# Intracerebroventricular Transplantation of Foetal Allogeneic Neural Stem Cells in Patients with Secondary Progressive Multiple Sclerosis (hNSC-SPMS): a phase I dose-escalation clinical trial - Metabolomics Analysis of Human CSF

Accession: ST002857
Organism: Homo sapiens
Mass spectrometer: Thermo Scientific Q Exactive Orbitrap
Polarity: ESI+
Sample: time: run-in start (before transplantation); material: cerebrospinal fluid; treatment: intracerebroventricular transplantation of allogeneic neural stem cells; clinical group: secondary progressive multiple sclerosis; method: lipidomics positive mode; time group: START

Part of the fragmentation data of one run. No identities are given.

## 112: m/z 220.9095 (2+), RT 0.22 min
80.948 100
104.993 10

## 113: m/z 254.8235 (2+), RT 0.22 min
80.948 100
104.993 4
138.906 8
196.865 2

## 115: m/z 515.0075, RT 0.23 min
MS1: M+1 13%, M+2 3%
80.949 8
82.946 3
104.993 100
128.954 38
186.995 98
198.862 3
220.909 3
222.907 2
268.998 48
292.959 3

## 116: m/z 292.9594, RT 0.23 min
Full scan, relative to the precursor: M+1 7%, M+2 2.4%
128.954 100

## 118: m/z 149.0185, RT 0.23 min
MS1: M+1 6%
62.983 100
104.993 7
149.018 28

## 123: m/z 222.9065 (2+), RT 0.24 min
80.949 100
82.946 96
104.993 24
140.903 2
164.920 2
225.043 10

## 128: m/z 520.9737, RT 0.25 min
62.983 10
80.949 18
96.922 16
104.992 22
128.954 37
135.003 100
299.008 11

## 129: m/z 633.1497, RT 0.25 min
80.948 55
82.946 38
104.993 100
128.954 68
164.947 12
186.996 75
200.803 10
222.906 14
244.953 73
246.951 66
256.821 12
260.713 10
268.997 52
292.959 14
338.922 10
633.145 40

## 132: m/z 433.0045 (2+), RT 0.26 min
80.948 38
82.946 15
104.993 100
128.954 10
138.906 4
140.903 5
186.995 60
196.865 3
198.862 8
256.822 4
268.999 6

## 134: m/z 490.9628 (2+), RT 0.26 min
80.949 100
82.946 21
104.993 78
128.954 23
138.906 9
140.903 7
162.951 5
186.995 63
196.865 12
198.862 16
200.859 5
244.954 34
254.824 6
256.820 15
258.819 3
268.998 18

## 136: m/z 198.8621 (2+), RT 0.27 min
80.949 100
82.946 52

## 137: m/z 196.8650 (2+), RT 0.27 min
80.949 100

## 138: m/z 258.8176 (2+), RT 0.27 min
80.949 99
82.946 100
138.907 3
140.903 12
142.901 3
154.969 7

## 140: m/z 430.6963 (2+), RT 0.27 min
80.949 100
82.946 18
138.906 13
140.903 5
196.865 17
198.862 13
254.823 6
256.821 8

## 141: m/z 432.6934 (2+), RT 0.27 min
80.948 100
82.946 44
104.993 78
128.954 9
138.906 12
140.903 10
186.995 51
196.865 10
198.862 24
200.859 5
254.823 2
256.820 11
258.818 6
268.998 6

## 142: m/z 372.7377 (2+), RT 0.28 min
80.949 100
82.946 19
91.058 5
138.906 21
140.903 10
196.865 15
198.862 13
256.820 2

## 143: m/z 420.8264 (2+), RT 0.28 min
80.949 100
82.946 36
104.993 36
128.954 6
138.906 4
140.903 3
162.951 4
186.995 5
196.865 2
198.862 8
220.909 18
222.906 16
244.954 10
246.951 4

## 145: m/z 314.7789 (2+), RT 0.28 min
80.949 100
82.946 26
138.906 7
140.904 4
196.865 4
198.862 5

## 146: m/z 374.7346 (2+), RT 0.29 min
80.949 100
82.946 47
128.954 9
138.906 14
140.903 20
142.900 2
196.865 7
198.862 20
200.858 7
256.819 3

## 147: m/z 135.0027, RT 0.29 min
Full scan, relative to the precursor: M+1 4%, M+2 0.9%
62.983 51
93.037 5
104.993 10
116.993 3
118.977 3
130.891 3
135.003 100

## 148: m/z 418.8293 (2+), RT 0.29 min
80.949 100
104.993 32
128.954 4
138.906 7
162.951 4
186.995 7
196.865 7
220.909 24
244.954 10

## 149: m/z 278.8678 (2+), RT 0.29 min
80.948 100
104.993 11
138.906 3

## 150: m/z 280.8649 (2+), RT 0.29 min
80.948 100
82.946 47
104.993 18
140.904 3
212.972 2
222.906 2

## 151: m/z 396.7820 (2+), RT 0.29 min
80.949 100
82.946 26
104.993 12
138.906 8
140.903 8
196.865 6
198.862 12
220.910 16
222.906 7

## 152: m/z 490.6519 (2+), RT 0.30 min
80.949 100
82.946 22
92.156 2
104.993 93
128.954 32
138.907 11
140.904 8
149.018 2
162.951 8
186.995 72
196.865 13
198.862 16
200.859 4
244.954 37
254.824 3
256.820 14
258.818 4
268.998 28
292.958 2

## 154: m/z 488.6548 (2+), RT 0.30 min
62.983 4
80.949 100
82.945 18
96.922 3
97.026 3
128.953 4
135.003 3
135.676 3
137.324 3
138.906 20
140.904 6
146.394 3
149.019 12
154.228 3
196.865 36
198.862 22
249.155 3
254.824 16
255.823 4
256.821 16
399.949 3
501.367 3

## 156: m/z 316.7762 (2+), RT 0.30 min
57.918 2
80.949 100
82.946 66
85.129 2
90.656 2
97.716 2
100.896 2
122.704 3
136.048 4
138.906 5
140.903 8
154.969 8
191.039 4
198.862 9
200.858 4
212.971 5
238.950 3
314.539 2

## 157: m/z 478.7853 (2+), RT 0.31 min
62.982 4
68.370 2
70.476 3
74.048 3
79.331 2
80.949 100
82.946 26
104.993 37
114.972 3
118.802 3
128.954 31
138.906 5
140.959 3
146.551 3
147.725 3
162.950 6
186.996 5
196.865 4
198.862 5
220.909 20
222.907 17
244.955 14

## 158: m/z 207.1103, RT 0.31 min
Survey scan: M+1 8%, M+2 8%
62.967 2
62.983 4
80.949 3
82.945 3
101.108 2
104.993 6
121.068 2
136.103 2
149.019 10
183.900 2
207.110 100

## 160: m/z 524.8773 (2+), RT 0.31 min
61.065 2
62.983 3
76.548 2
80.949 100
88.125 2
92.155 2
104.993 81
128.953 54
161.004 3
162.951 7
168.835 3
186.995 33
220.909 21
223.150 3
244.954 83

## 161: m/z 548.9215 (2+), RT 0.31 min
52.230 2
80.949 82
82.946 4
104.993 100
128.954 53
149.018 3
162.951 7
186.995 67
191.040 3
196.866 4
198.863 6
226.567 3
244.954 86
246.642 2
256.821 4
268.916 3
268.998 23
282.804 2
292.959 3
563.803 2

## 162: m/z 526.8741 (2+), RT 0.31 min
50.881 2
62.982 3
64.124 2
68.103 2
72.894 3
78.730 3
80.949 74
82.945 34
103.359 3
104.993 100
119.261 3
128.953 66
162.951 6
178.899 4
186.996 42
220.910 4
222.907 11
244.954 54
245.188 3
246.950 30
268.998 13
455.574 3

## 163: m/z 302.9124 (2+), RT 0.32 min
80.949 100
104.993 46
128.954 50
162.951 4
163.034 2
186.996 4
191.040 4
244.956 2

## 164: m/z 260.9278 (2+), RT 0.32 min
62.983 28
80.949 9
82.946 12
96.922 100
120.966 5

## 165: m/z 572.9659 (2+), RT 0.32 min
65.095 2
80.949 46
82.945 2
104.993 100
127.435 2
128.954 64
162.951 9
186.995 95
244.929 3
244.954 60
256.505 2
268.998 51
292.959 8

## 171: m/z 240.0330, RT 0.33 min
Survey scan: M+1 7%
80.948 15
82.946 11
158.030 100

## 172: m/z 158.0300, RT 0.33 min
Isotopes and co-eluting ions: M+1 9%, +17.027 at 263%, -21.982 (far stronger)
97.050 16
158.030 100

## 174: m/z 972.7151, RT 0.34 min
104.992 100
105.935 58
128.954 72
186.995 98
244.954 83
248.049 78
720.593 75
870.112 62

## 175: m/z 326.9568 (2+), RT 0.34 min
62.983 4
76.029 2
80.826 2
80.949 96
104.993 100
117.520 2
128.954 80
131.336 2
132.214 2
145.872 2
162.951 7
163.034 10
184.295 2
186.995 11
244.953 6
261.980 2
308.260 2

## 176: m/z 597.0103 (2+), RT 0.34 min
104.993 68
128.954 38
186.995 100
268.998 62
292.959 8
316.921 2

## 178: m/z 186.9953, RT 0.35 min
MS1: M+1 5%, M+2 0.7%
104.993 100

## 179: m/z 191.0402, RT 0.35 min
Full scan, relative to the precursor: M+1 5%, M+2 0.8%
62.983 3
149.023 1
167.056 1
168.057 1
173.030 16
191.040 100

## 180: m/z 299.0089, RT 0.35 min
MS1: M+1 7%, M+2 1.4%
62.983 3
104.993 4
135.003 100

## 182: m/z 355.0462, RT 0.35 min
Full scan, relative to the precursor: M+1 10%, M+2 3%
62.983 8
91.058 5
128.953 4
173.029 3
180.896 3
191.040 100
191.077 17
213.021 4
231.033 7
285.007 3

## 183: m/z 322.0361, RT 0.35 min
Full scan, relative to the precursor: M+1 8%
80.949 3
104.993 4
158.030 100
240.032 7
299.061 6

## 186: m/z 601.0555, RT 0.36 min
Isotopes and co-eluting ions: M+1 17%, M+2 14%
82.069 12
94.057 12
96.922 26
128.954 81
164.174 14
191.040 100
191.077 22
231.035 17
295.024 74
598.978 15

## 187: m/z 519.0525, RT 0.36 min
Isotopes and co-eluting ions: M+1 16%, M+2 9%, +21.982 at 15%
60.028 7
62.983 15
66.025 8
77.044 8
96.922 14
104.993 14
128.954 49
144.927 10
166.080 8
171.125 8
191.040 100
191.077 15
211.139 8
231.032 13
295.026 22

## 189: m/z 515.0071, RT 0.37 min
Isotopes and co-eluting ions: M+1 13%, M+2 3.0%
104.993 86
128.954 27
186.995 100
268.998 41
292.959 3

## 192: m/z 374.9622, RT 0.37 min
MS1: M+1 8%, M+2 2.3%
128.954 100

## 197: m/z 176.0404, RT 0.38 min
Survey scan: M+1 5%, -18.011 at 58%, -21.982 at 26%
62.983 11
86.993 21
99.028 7
134.019 100
135.003 34
158.030 19
176.041 31

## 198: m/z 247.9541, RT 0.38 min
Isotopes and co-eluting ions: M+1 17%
52.942 5
59.966 6
62.045 5
68.090 5
82.946 100
104.993 77
105.996 46
225.043 11

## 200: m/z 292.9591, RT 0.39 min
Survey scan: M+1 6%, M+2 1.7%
128.954 100

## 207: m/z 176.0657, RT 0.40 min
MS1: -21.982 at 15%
55.959 10
77.879 11
86.994 15
96.089 11
102.973 11
134.019 100
135.003 31
176.065 91

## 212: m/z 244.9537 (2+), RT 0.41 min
80.949 100
104.993 63
162.950 3
186.995 2

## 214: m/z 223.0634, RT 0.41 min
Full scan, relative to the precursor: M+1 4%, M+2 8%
59.041 2
62.983 5
80.949 61
82.946 49
91.058 6
104.993 14
140.875 2
207.032 13
209.012 4
223.063 100

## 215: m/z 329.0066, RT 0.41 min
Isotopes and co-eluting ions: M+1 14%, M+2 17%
78.956 5
82.946 7
104.993 100
128.954 27
186.996 4
247.004 14

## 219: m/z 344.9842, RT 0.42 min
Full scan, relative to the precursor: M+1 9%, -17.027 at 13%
62.982 26
94.018 5
98.920 6
104.993 100
128.953 15
144.927 6
162.030 5
262.982 22
302.851 5
338.344 5

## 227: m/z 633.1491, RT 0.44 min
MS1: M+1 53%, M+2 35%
51.041 27
104.993 62
128.954 93
299.361 39
633.147 100

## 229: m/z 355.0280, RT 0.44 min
91.058 65
128.954 32
191.040 100
191.077 66
285.009 44

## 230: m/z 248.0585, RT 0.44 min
78.978 10
82.946 31
104.993 100
105.996 33
225.043 87

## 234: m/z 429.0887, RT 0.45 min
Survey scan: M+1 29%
52.814 66
61.490 76
61.598 64
66.870 75
80.797 69
82.382 73
83.167 73
85.331 73
99.542 72
112.821 73
113.680 83
113.756 69
120.631 72
230.547 79
244.579 79
246.668 84
271.145 86
337.040 100

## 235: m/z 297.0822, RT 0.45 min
91.058 41
155.845 19
155.858 20
182.055 21
283.029 100

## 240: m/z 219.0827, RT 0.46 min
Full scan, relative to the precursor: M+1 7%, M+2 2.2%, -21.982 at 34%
62.983 16
98.976 13
118.161 13
134.997 12
159.050 49
177.061 31
219.083 100
